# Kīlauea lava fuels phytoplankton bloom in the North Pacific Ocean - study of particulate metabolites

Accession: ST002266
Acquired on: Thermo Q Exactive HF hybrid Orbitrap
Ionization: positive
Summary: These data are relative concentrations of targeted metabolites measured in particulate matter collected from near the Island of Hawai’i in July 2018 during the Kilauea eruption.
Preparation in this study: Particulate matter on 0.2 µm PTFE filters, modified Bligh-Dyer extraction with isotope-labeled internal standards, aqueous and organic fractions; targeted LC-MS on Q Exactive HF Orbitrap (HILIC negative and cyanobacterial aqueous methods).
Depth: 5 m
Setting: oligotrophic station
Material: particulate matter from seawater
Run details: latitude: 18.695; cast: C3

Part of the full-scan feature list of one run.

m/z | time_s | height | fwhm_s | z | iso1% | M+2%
118.0472 | 543 | 3.6e4 | 7 | - | - | -
131.5525 | 543 | 3.3e4 | 4 | - | - | -
156.9906 | 544 | 1.8e5 | 8 | - | - | -
98.9951 | 544 | 8.9e4 | 375 | - | - | -
140.0149 | 544 | 8.9e4 | 274 | - | - | -
222.6133 | 544 | 8.1e4 | 9 | 2 | 24 | -
176.5537 | 544 | 3.2e4 | 6 | - | - | -
111.5411 | 544 | 4.5e5 | 66 | - | - | -
102.0916 | 544 | 7.9e4 | 1 | - | - | -
143.5621 | 544 | 4.8e4 | 15 | - | - | -
107.0859 | 544 | 3.6e4 | 10 | - | - | -
157.0285 | 544 | 2.4e5 | 332 | - | - | -
273.1053 | 544 | 6.9e4 | 3 | - | - | -
256.2633 | 544 | 6.5e4 | 4 | - | - | -
125.0454 | 544 | 5.6e4 | 3 | - | - | -
274.0348 | 544 | 3.9e4 | 4 | - | - | -
147.0078 | 544 | 3.8e4 | 46 | - | - | -
199.9880 | 545 | 7.5e5 | 7 | - | - | -
292.9592 | 545 | 5.8e4 | 179 | - | - | -
115.5574 | 545 | 4.0e4 | 22 | - | - | -
144.9936 | 545 | 3.9e4 | 7 | - | - | -
130.1592 | 545 | 3.5e4 | 42 | - | - | -
139.0288 | 545 | 3.4e4 | 4 | - | - | -
102.0916 | 545 | 8.9e4 | 2 | - | - | -
275.4502 | 545 | 6.4e4 | 3 | - | - | -
197.0200 | 545 | 6.0e4 | 6 | - | - | -
181.0414 | 545 | 3.6e4 | 34 | - | - | -
183.9881 | 545 | 3.6e4 | 2 | - | - | -
317.0911 | 545 | 3.3e4 | 12 | - | - | -
277.2841 | 545 | 3.3e4 | 3 | - | - | -
111.5380 | 545 | 6.8e4 | 8 | - | - | -
101.7687 | 545 | 3.5e4 | 6 | - | - | -
102.3008 | 545 | 3.3e4 | 5 | - | - | -
282.8564 | 545 | 3.3e4 | 3 | - | - | -
172.9564 | 545 | 5.2e5 | 3 | - | - | -
95.0496 | 545 | 2.0e5 | 5 | - | - | -
186.2216 | 545 | 1.4e5 | 4 | 1 | 20 | -
105.0451 | 545 | 6.6e4 | 80 | - | - | -
126.5423 | 545 | 5.5e4 | 5 | - | - | -
111.5219 | 545 | 3.8e4 | 3 | - | - | -
